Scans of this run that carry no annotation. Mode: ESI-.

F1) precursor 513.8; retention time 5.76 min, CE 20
217.0 39
237.0 100
257.0 23
306.0 27
340.9 44
370.0 27
413.9 44
433.9 37
453.9 49
473.9 18
493.9 19
494.1 21
495.9 21
513.9 88

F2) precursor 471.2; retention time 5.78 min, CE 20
297.3 15
307.0 29
321.0 13
327.0 20
331.0 16
345.0 22
346.9 23
366.9 24
370.9 13
390.9 29
410.9 33
430.9 41
450.9 47
470.9 100

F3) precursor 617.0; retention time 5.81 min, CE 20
385.0 23
393.0 24
412.9 37
452.9 31
471.0 22
472.9 18
476.9 29
492.9 23
496.9 29
536.9 32
556.8 25
576.9 39
596.9 39
616.9 100

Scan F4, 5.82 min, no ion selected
450.5 7
464.6 21
480.6 100
553.0 14

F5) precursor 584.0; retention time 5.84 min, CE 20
285.0 28
326.9 27
360.0 38
380.0 66
400.0 24
419.9 40
439.9 37
444.0 25
483.9 56
503.9 32
543.9 30
563.8 65
583.9 97
584.2 100

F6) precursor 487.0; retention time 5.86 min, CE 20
303.0 26
323.0 40
341.0 11
343.0 23
359.0 14
360.9 14
363.0 13
366.9 14
379.0 11
407.0 16
426.9 21
446.9 21
466.9 26
486.9 100

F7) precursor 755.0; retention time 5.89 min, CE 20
401.0 26
461.0 27
491.0 34
510.9 39
531.0 25
550.9 24
570.9 25
590.9 33
610.9 31
630.8 31
654.9 24
734.9 35
736.9 38
754.9 100

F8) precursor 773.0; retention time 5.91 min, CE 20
470.9 30
504.9 29
509.0 28
566.9 39
568.9 51
588.9 32
606.8 40
624.9 28
628.9 37
632.9 40
692.9 29
712.9 28
752.9 36
772.8 100

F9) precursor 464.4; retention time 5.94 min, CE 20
187.0 100
207.0 21
299.0 20
301.0 58
303.0 19
319.0 19
321.0 40
341.0 37
384.9 21
403.2 41
404.9 59
424.9 54
444.9 49
464.2 56

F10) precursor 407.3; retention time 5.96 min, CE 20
205.1 9
274.9 8
299.0 14
301.0 9
302.9 8
319.2 8
327.0 16
343.0 8
347.0 24
363.1 10
366.9 24
386.9 19
388.9 7
406.9 100

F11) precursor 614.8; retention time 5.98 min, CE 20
337.0 22
378.9 32
391.0 43
411.0 49
430.9 73
450.9 56
474.9 23
506.9 26
514.9 25
534.9 32
554.9 40
574.8 45
594.9 43
614.9 100

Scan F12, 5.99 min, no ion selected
420.8 43
472.6 29
480.2 100
508.2 24
552.0 19
568.7 14

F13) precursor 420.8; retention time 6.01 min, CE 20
256.9 20
283.2 20
315.0 12
317.0 27
321.0 16
333.0 11
341.0 35
352.9 41
356.9 15
360.9 43
380.9 34
400.9 60
403.0 11
420.9 100

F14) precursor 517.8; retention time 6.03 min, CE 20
281.0 34
283.3 46
297.1 12
303.9 13
313.9 14
346.0 18
354.0 26
373.9 15
393.9 24
413.9 39
457.9 41
481.6 18
497.9 34
517.9 100

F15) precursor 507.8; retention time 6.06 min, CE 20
231.0 29
283.2 35
320.0 13
324.0 17
383.9 17
387.9 13
407.9 29
421.9 12
427.9 14
447.9 30
462.1 13
467.9 29
487.9 28
508.0 100

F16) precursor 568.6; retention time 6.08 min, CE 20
283.2 100
337.0 10
365.0 19
385.0 18
400.9 9
405.0 13
424.9 8
442.9 9
448.9 8
464.9 9
508.2 26
548.9 11
549.0 14
568.9 40

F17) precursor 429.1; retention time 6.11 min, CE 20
285.0 7
305.0 14
321.0 20
325.0 9
329.0 20
341.0 17
343.0 8
345.0 11
349.0 20
361.0 8
368.9 41
388.9 29
408.9 38
428.9 100

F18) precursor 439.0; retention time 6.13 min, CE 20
311.0 12
331.0 10
339.0 24
351.2 12
352.9 19
355.0 15
358.9 15
361.0 8
374.9 23
379.0 34
398.9 43
418.9 30
420.9 15
438.9 100

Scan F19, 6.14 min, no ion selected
472.3 25
480.4 100
489.4 11
508.8 8
512.9 7
518.6 6
552.3 36
568.3 30

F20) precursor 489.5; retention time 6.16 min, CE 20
213.0 29
283.1 100
301.0 26
305.0 22
317.0 27
321.0 24
325.0 24
327.0 29
344.9 45
388.9 43
408.9 33
448.9 38
469.9 38
489.2 68

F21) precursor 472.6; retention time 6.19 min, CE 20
283.2 100
307.0 16
309.0 15
327.0 14
329.0 64
341.0 14
349.0 52
353.0 19
372.9 23
392.9 40
408.9 18
412.9 45
432.9 47
452.9 51

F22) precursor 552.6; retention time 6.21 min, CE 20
166.0 39
283.2 27
369.0 27
388.9 29
425.0 25
428.9 23
433.0 39
450.9 23
472.9 38
492.3 43
492.9 29
512.9 33
532.9 29
552.9 100

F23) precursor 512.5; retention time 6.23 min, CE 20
305.0 35
309.0 28
325.0 39
328.9 65
339.2 44
345.0 28
349.0 39
369.0 69
389.0 32
413.0 48
432.9 48
452.9 66
472.9 52
492.9 100

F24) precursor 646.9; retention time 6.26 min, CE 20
319.0 31
374.9 49
402.9 41
422.9 40
442.9 41
473.2 38
473.4 32
474.2 83
478.9 32
482.9 38
546.9 57
586.9 94
626.8 49
646.9 100

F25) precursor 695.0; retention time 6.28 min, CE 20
359.0 33
382.9 28
403.0 22
408.9 26
446.9 22
470.9 34
490.9 33
511.0 36
574.9 25
595.0 26
614.9 28
634.9 27
674.9 60
694.9 100

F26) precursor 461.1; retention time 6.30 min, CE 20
313.0 12
315.0 13
317.0 37
337.0 19
341.0 18
354.9 12
357.0 17
361.0 24
380.9 34
400.2 11
400.9 35
420.9 30
440.9 39
460.9 100

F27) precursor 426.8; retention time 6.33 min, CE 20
299.0 7
301.0 13
303.0 12
307.0 8
323.0 25
327.0 14
339.0 7
342.9 22
346.9 32
363.0 7
366.9 42
386.9 27
406.9 49
426.9 100

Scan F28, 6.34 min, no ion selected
480.3 100
508.4 6
568.3 10

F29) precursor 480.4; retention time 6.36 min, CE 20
283.2 100
480.2 16

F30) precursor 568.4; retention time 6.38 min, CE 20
283.3 100
508.2 41
508.9 3

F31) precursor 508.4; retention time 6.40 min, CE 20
283.3 100
325.0 5
343.0 4
360.9 6
380.9 4
384.9 3
408.9 5
428.9 5
448.9 3
469.0 9
488.9 8
490.7 3
508.3 11

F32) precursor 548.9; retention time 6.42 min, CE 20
305.0 28
341.0 26
363.0 21
365.0 44
381.0 22
384.9 45
401.0 27
404.9 38
408.9 24
422.9 35
448.9 34
508.8 36
528.9 42
548.9 100

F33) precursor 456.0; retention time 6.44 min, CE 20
312.0 12
327.9 9
332.0 27
333.9 10
336.0 20
351.9 10
355.9 20
367.9 15
370.0 11
376.0 18
395.9 19
415.9 23
435.9 40
455.9 100

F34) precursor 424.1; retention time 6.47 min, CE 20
125.0 10
145.0 16
147.0 34
251.0 21
300.0 18
302.0 16
319.9 13
324.0 42
344.0 21
364.0 20
383.9 37
403.9 31
405.9 12
423.9 100

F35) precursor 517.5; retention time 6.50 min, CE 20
213.1 27
315.0 25
353.0 34
353.9 20
390.0 25
394.0 27
418.0 42
437.9 39
456.9 27
457.9 36
477.9 29
497.9 32
517.2 44
517.9 100

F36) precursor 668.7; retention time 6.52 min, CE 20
355.0 34
397.0 30
401.0 41
425.0 32
484.9 40
488.9 29
502.8 30
505.0 31
524.9 56
568.9 56
608.9 38
628.9 44
648.9 38
668.9 100

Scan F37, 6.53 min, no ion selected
480.2 100
508.2 12
561.3 15
569.0 29
589.4 24

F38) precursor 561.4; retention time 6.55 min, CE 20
305.0 69
329.0 72
337.0 86
357.0 71
367.0 75
377.0 80
392.9 84
396.9 69
400.9 75
440.9 45
460.9 100
500.9 65
520.9 50
540.9 67

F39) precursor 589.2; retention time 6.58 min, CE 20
327.0 17
365.0 21
389.0 26
401.0 20
404.9 35
424.9 24
468.9 24
488.9 28
508.9 24
528.9 27
548.9 20
568.9 33
588.9 100
589.2 18

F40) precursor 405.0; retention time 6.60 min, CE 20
172.1 13
186.1 11
241.0 7
261.0 12
281.0 9
305.0 9
317.0 27
325.0 16
345.0 19
359.0 17
364.9 26
384.9 30
387.2 7
405.1 100

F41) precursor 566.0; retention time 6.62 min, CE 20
281.2 16
322.0 10
342.1 54
406.0 10
421.9 33
437.9 11
458.1 10
465.9 44
485.9 28
506.1 27
525.9 13
545.9 38
547.8 10
566.1 100

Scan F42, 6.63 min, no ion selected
412.0 36
448.0 55
480.2 100
499.3 14
508.5 9
789.2 36
857.3 14

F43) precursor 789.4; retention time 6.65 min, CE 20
308.9 26
419.2 65
420.1 51
435.2 30
437.2 62
438.2 100
464.9 35
565.0 39
589.0 26
702.3 85
728.9 26
748.7 35
768.8 30
789.2 30

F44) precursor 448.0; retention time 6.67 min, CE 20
148.2 25
233.9 32
318.0 33
324.0 53
342.0 47
344.0 31
348.0 49
367.9 37
387.9 35
402.2 79
407.9 41
419.8 47
447.9 100
448.1 50

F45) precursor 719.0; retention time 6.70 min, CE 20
352.9 38
395.0 63
468.9 37
475.0 51
494.9 52
514.9 48
534.9 43
554.9 55
594.8 39
598.9 40
658.9 51
678.9 94
698.9 94
718.8 100

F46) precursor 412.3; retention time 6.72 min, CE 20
156.0 21
195.3 13
308.0 18
324.0 12
333.0 14
348.9 14
352.0 19
352.9 28
372.0 27
373.0 17
391.9 23
392.9 21
394.9 14
412.1 100

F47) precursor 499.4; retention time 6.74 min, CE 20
311.0 50
313.1 55
315.0 78
326.1 53
333.0 41
335.0 100
336.0 39
341.2 81
349.0 50
355.0 68
369.2 56
375.0 48
458.9 41
499.2 91

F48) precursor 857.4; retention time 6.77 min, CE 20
319.1 16
320.0 27
323.0 17
397.0 18
405.0 18
507.1 21
532.9 16
551.0 20
605.2 18
613.8 30
629.9 20
632.8 28
797.5 31
857.3 100

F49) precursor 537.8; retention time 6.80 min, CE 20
354.0 22
373.9 14
389.9 13
394.0 12
414.0 13
437.9 22
453.9 12
457.9 23
477.9 25
498.0 21
507.4 18
518.0 22
537.4 100
537.9 49

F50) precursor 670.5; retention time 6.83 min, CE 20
426.9 23
439.0 27
446.9 30
484.9 25
486.9 29
506.9 33
530.9 24
550.9 42
570.8 30
590.9 23
630.9 30
650.9 39
670.3 29
670.9 100

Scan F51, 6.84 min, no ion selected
477.1 100
568.5 21

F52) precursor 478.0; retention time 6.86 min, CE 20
121.1 10
163.1 30
164.1 15
178.1 13
181.1 8
209.1 88
209.4 12
210.1 60
283.2 24
284.1 25
304.2 9
314.1 47
315.1 75
478.1 100

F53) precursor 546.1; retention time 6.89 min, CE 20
229.0 18
249.0 36
262.1 16
362.0 24
373.9 16
382.0 22
401.9 18
442.0 18
445.9 22
465.9 25
485.9 31
505.9 39
525.9 32
545.9 100

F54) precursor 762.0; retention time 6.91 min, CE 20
352.9 17
374.0 17
386.9 23
401.9 26
471.0 15
477.9 27
482.0 24
539.9 23
559.6 31
561.5 100
563.6 38
623.8 14
761.8 27
762.3 53

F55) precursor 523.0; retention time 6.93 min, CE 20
209.1 17
314.1 19
319.0 24
331.0 19
339.0 30
354.9 17
378.9 46
398.9 32
442.9 19
462.9 26
477.2 19
482.9 34
502.9 46
522.9 100

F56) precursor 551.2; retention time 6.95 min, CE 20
347.0 45
357.0 24
367.0 44
387.0 38
406.9 37
427.0 30
430.9 24
450.9 22
470.9 32
490.9 34
510.9 40
530.9 46
550.9 100
551.4 28

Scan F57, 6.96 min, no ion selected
434.4 42
518.0 100

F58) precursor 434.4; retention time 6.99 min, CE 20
156.1 18
172.1 98
173.1 78
214.1 74
215.1 100
307.0 27
311.0 35
331.0 27
347.0 18
355.0 35
374.9 43
394.9 59
414.9 63
434.1 55

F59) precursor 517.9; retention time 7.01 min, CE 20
214.2 50
299.3 22
330.1 32
334.0 23
354.0 31
392.0 23
397.9 26
410.0 43
413.9 42
417.9 36
437.9 39
474.1 27
497.9 30
517.9 100

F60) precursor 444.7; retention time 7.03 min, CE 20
301.0 15
321.0 13
325.0 8
339.0 9
341.0 13
344.9 19
352.8 9
364.9 15
376.9 11
384.9 31
396.9 8
404.9 26
424.9 25
444.9 100

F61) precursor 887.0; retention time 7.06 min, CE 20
301.2 60
329.1 45
351.0 50
356.9 90
430.9 50
468.9 92
480.3 67
512.8 60
565.0 52
580.8 52
706.8 60
766.8 60
826.8 62
886.9 100

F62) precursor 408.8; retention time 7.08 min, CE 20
285.1 7
301.0 6
303.0 6
305.0 26
309.0 6
321.0 11
324.9 8
329.0 17
340.9 7
345.0 8
349.0 15
369.0 33
389.0 28
408.9 100

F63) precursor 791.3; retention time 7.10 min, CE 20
311.0 70
339.0 50
345.1 47
486.9 50
518.9 55
527.1 53
540.9 57
545.0 45
546.9 75
566.9 48
626.9 67
710.8 100
750.9 45
791.0 55

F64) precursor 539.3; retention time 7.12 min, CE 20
315.0 63
330.9 49
334.9 77
347.0 51
352.9 45
355.0 63
375.0 66
394.9 62
438.9 70
459.0 65
478.9 100
498.9 88
518.9 90
539.4 68

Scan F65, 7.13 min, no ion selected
478.4 100

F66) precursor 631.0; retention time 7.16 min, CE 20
379.0 62
402.9 58
407.0 48
411.0 63
426.9 70
443.0 53
447.0 78
486.9 66
510.9 64
550.9 81
570.8 63
590.9 58
610.9 85
630.9 100

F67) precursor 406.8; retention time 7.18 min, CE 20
274.9 8
283.0 12
292.9 14
299.0 10
307.0 20
310.9 13
319.0 11
323.0 9
327.0 22
346.9 27
367.0 35
386.9 31
388.9 12
406.9 100

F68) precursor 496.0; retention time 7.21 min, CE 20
199.0 24
219.0 20
308.0 15
328.0 22
332.0 20
346.0 17
372.0 20
396.0 16
416.0 36
435.9 37
455.9 32
475.9 38
496.0 100
496.4 72

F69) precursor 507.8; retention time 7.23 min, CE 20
193.1 23
317.9 26
335.0 23
340.1 21
364.0 25
367.9 26
372.1 22
388.0 43
427.9 45
448.0 57
468.0 35
487.9 84
507.4 43
507.9 100

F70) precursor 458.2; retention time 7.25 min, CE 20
141.0 10
172.1 21
181.1 12
303.0 9
337.9 12
353.9 9
358.0 14
372.9 11
377.9 18
397.9 31
401.2 31
417.9 19
438.0 30
457.9 100

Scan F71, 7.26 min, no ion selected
482.8 100
543.6 60

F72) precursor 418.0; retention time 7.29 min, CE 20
181.0 35
250.0 8
303.9 19
318.0 12
321.9 9
330.0 8
338.0 11
353.9 18
357.9 16
374.2 10
377.9 27
397.9 24
399.9 11
418.0 100

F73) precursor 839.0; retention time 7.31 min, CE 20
325.2 31
332.9 41
354.9 35
404.9 31
476.9 40
492.9 49
502.9 35
544.9 37
572.9 38
574.8 32
615.0 42
654.9 100
778.8 42
838.9 33

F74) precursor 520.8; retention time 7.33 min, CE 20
313.0 16
317.0 20
337.0 16
352.9 21
356.9 25
377.0 21
393.0 15
396.9 14
400.9 15
440.9 27
460.9 35
480.9 28
500.9 44
520.9 100

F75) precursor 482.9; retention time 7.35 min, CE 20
299.0 20
303.2 84
311.0 21
314.9 16
319.0 52
339.0 46
359.0 31
362.9 17
383.0 18
402.9 32
422.9 29
443.0 31
462.9 34
482.9 100

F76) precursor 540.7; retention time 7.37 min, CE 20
329.0 12
336.9 16
357.0 19
374.9 23
377.0 28
396.9 13
412.9 12
416.9 12
440.9 16
460.9 17
480.9 24
500.9 27
520.9 34
540.9 100

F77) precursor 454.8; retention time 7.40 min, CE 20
290.9 8
305.0 13
311.0 37
331.0 15
335.0 10
347.0 13
349.0 9
351.0 13
354.9 18
374.9 17
394.9 20
414.9 23
434.9 20
454.9 100

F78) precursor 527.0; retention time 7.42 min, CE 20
317.0 15
323.0 26
335.0 15
343.0 26
363.0 28
380.9 23
402.9 17
422.9 21
426.9 25
446.9 26
466.9 35
486.9 18
506.9 44
526.9 100

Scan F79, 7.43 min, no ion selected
410.4 100

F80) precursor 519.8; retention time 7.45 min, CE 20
221.0 17
314.0 20
316.0 10
340.1 10
355.0 9
356.0 13
372.0 15
396.1 18
419.9 16
454.0 11
459.9 31
479.9 19
499.9 37
519.9 100

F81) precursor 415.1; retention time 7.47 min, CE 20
251.0 8
271.0 10
307.0 13
311.0 17
315.0 20
317.0 8
327.0 11
329.0 12
335.0 35
354.9 39
374.9 27
394.9 40
396.9 8
415.0 100

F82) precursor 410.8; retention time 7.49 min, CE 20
223.0 5
253.0 5
265.0 5
302.9 8
305.0 12
306.9 24
311.0 22
331.0 25
331.5 8
342.9 8
351.0 37
371.0 32
390.9 44
410.9 100

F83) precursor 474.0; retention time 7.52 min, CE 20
175.0 5
197.0 3
217.0 3
310.0 2
330.0 4
350.0 4
354.0 2
374.0 2
393.9 4
409.9 3
413.9 3
433.9 5
453.9 4
474.2 100

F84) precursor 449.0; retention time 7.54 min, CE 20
303.0 20
305.0 44
307.0 17
323.0 21
325.0 20
341.0 25
345.0 38
361.0 18
368.9 33
389.0 41
409.0 34
412.7 18
428.9 59
448.9 100

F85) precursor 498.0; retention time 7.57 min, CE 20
125.3 21
153.1 16
313.9 25
325.1 57
333.9 18
336.0 23
349.9 20
354.1 25
413.9 16
437.9 31
449.9 16
458.0 16
477.9 47
498.0 100

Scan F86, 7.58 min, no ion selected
428.5 62
432.8 100

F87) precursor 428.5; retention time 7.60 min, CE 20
172.1 31
301.0 40
305.0 94
309.0 47
329.0 31
341.0 32
345.0 35
348.9 61
361.0 32
368.1 33
368.9 99
388.9 100
408.9 93
428.1 27

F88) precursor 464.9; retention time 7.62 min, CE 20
301.0 40
301.2 19
317.0 24
319.1 34
321.0 60
341.0 44
360.9 28
365.0 27
385.0 45
404.9 37
424.9 51
444.9 39
464.9 100
465.2 42

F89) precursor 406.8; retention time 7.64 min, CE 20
274.9 6
303.0 10
307.0 9
317.3 6
320.9 18
327.0 16
338.9 11
341.0 8
343.0 8
347.0 18
367.0 41
386.9 27
389.0 7
407.0 100

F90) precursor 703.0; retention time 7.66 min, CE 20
378.9 40
385.0 31
397.0 39
439.0 33
455.0 26
474.9 27
478.9 37
498.9 26
518.9 32
538.9 40
602.9 29
642.8 30
662.9 57
702.9 100

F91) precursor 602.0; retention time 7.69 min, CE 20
305.0 32
368.0 30
377.9 32
391.9 18
398.0 36
417.9 20
453.9 20
457.9 22
477.9 22
521.9 18
541.9 27
561.9 18
581.9 19
601.9 100

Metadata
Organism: Mus musculus
MS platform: ABI Sciex 5500 QTrap
Preparation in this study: Lens homogenized in PBS, chloroform/methanol extraction with NaCl phase separation, dried organic phase reconstituted in chloroform/methanol; reversed-phase C18 LC, negative mode on ABI Sciex 5500 QTrap (EMS with IDA, precursor scans).
Study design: Lipidomics of mouse embryonic lenses at E18.5 comparing Gpx4 knockout with wild type to test how GPX4 loss affects phospholipids and oxidized phospholipids. Four pooled lens samples per genotype were each acquired with three scan types.
Method: precursor scan 283, negative mode, C18
Genotype: wild type
Time: embryonic day 18.5
Material: embryonic eye lens
Title: Deficiency in glutathione peroxidase 4 (GPX4) results in abnormal lens development and newborn cataract
